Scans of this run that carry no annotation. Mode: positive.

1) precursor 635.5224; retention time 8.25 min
m/z,RA
236.1730,3
251.1570,3
265.1771,8
307.2264,5
351.2876,7
533.4219,2
632.5225,4
633.4562,24
633.5404,6
635.5192,100

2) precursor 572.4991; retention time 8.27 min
m/z,RA
237.1073,3
276.2296,4
572.5016,100

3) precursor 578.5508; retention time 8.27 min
m/z,RA
263.1606,9
268.2655,21
277.1793,7
282.2789,100
283.2816,11
299.3044,11
300.2890,28
350.3428,6
575.4135,30
576.4143,12

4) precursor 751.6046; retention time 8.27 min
m/z,RA
305.2501,3
748.5897,3
749.5805,9
751.6048,100

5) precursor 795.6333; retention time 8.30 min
m/z,RA
759.6054,2
793.5206,2
793.6066,4
795.6296,100

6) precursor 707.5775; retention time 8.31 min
m/z,RA
335.2579,14
336.2582,5
371.2332,3
705.5655,7
707.5798,100

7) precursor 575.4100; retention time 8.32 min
m/z,RA
170.1566,5
268.2624,27
269.2622,9
282.2785,100
283.2787,8
299.3054,15
300.2895,31
350.3426,13
573.4693,6
575.4125,58

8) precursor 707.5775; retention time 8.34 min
m/z,RA
335.2587,5
705.5698,7
707.5820,100

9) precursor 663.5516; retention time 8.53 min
m/z,RA
660.5161,5
663.5517,100

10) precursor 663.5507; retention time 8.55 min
m/z,RA
660.5319,3
661.5214,3
661.5734,5
663.5524,100

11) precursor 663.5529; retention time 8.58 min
m/z,RA
323.2580,1
660.5370,1
661.5714,4
663.5532,100

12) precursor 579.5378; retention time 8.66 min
m/z,RA
149.1332,11
163.1484,13
247.2453,16
261.2582,10
265.2526,24
279.2710,12
282.2792,100
283.2831,21
300.2911,22
576.4200,13

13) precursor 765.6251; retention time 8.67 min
m/z,RA
763.5933,5
765.6229,100

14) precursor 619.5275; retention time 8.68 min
m/z,RA
321.2391,43
322.2450,13
322.3074,4
477.9889,3
619.5300,100

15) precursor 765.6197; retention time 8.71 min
m/z,RA
467.3251,2
763.6057,5
765.6201,100

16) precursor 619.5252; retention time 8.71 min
m/z,RA
321.2391,36
322.2437,4
324.3244,2
617.5190,3
619.5260,100

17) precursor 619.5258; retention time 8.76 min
m/z,RA
321.2412,4
476.0033,1
619.5261,100

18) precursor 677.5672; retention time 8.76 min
m/z,RA
674.5678,4
677.5652,100

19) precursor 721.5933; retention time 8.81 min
m/z,RA
721.4939,3
721.5940,100

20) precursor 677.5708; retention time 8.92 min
m/z,RA
674.5450,3
675.5428,1
677.5700,100

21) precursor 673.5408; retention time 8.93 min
m/z,RA
323.2931,8
337.3167,3
375.2906,6
377.2675,18
461.3591,7
475.3744,4
671.5582,15
673.5370,100

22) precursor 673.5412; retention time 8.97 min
m/z,RA
375.2904,10
377.2686,19
378.2672,9
379.2813,4
461.3661,6
671.5632,17
673.5411,100

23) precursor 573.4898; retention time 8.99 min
m/z,RA
573.4869,100

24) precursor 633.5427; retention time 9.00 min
m/z,RA
633.3652,6
633.4543,60
633.5455,100

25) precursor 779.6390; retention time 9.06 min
m/z,RA
777.6235,8
779.6362,100

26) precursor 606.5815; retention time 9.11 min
m/z,RA
170.1535,6
268.2645,5
286.2723,6
308.2961,37
309.2992,9
310.3119,100
311.3133,19
328.3206,56
329.3245,16
606.5906,14

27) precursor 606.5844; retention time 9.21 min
m/z,RA
286.2777,3
296.3000,4
310.3114,40
311.3146,6
328.3211,100
329.3265,13
606.5849,27

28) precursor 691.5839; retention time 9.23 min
m/z,RA
688.5618,6
691.5854,100

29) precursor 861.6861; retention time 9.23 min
m/z,RA
567.3949,4
861.6797,100

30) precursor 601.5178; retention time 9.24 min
m/z,RA
310.3052,4
328.3201,8
601.5191,100

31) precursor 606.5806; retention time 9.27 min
m/z,RA
286.2731,5
310.3091,43
311.3121,13
328.3221,100
329.3277,26
603.5300,5
606.5840,33

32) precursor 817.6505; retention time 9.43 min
m/z,RA
817.6506,100

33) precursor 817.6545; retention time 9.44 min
m/z,RA
817.3517,1
817.5223,2
817.6550,100

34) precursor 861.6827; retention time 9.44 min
m/z,RA
861.6800,100

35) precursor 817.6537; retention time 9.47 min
m/z,RA
817.6539,100

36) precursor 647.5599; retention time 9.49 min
m/z,RA
644.5894,4
645.5391,3
647.5590,100

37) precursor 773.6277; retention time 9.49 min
m/z,RA
477.3575,3
773.6279,100

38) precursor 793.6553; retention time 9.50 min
m/z,RA
323.2903,2
791.6367,7
793.6537,100

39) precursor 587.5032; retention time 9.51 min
m/z,RA
587.5019,100

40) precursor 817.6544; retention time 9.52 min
m/z,RA
817.6542,100

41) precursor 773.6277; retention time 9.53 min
m/z,RA
477.3553,5
773.6265,100

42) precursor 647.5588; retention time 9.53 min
m/z,RA
647.4483,1
647.5598,100

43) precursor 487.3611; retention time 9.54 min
m/z,RA
485.3450,5
487.3605,100

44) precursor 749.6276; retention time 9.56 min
m/z,RA
749.6277,100

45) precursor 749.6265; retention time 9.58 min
m/z,RA
748.6199,8
749.6279,100

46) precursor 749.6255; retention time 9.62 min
m/z,RA
323.2925,2
747.6195,3
749.6270,100

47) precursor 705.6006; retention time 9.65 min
m/z,RA
702.5757,6
703.5726,3
705.6019,100

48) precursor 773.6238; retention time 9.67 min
m/z,RA
773.4731,1
773.6246,100

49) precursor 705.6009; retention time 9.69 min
m/z,RA
702.5669,8
703.5710,3
705.5998,100

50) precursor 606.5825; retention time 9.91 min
m/z,RA
156.1387,2
310.3114,100
311.3143,28
312.3157,3

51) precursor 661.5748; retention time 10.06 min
m/z,RA
364.3517,3
365.3673,1
661.5741,100

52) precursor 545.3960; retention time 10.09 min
m/z,RA
543.3572,5
545.4033,100

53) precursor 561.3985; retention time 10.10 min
m/z,RA
559.3910,7
561.4019,100

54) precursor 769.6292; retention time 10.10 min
m/z,RA
165.0482,3
303.2257,5
473.3610,58
474.3593,12
475.3725,6
477.3563,14
599.4987,18
600.5054,10
766.5455,3
769.6298,100

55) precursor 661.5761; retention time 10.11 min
m/z,RA
329.1585,1
364.3553,5
365.3631,1
661.5757,100

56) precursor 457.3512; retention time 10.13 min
m/z,RA
209.0770,5
457.3522,100

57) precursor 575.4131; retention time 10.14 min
m/z,RA
181.0834,3
573.3840,3
575.4122,100

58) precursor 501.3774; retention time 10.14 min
m/z,RA
501.3068,5
501.3773,100

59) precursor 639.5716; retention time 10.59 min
m/z,RA
343.3191,6
597.5038,5
639.5689,100

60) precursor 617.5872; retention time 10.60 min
m/z,RA
181.1216,17
209.0769,14
221.2315,15
297.1316,14
310.3109,76
326.2993,14
539.5168,22
557.5317,100
558.5355,62

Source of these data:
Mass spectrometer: maXis
Sample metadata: material: synthetic acyl ester mixture with fatty acid C19:1; run type: standard; method: LC-MS/MS, maXis Q-ToF, positive mode
Study: Synthetic mixtures of acyl esters
Repository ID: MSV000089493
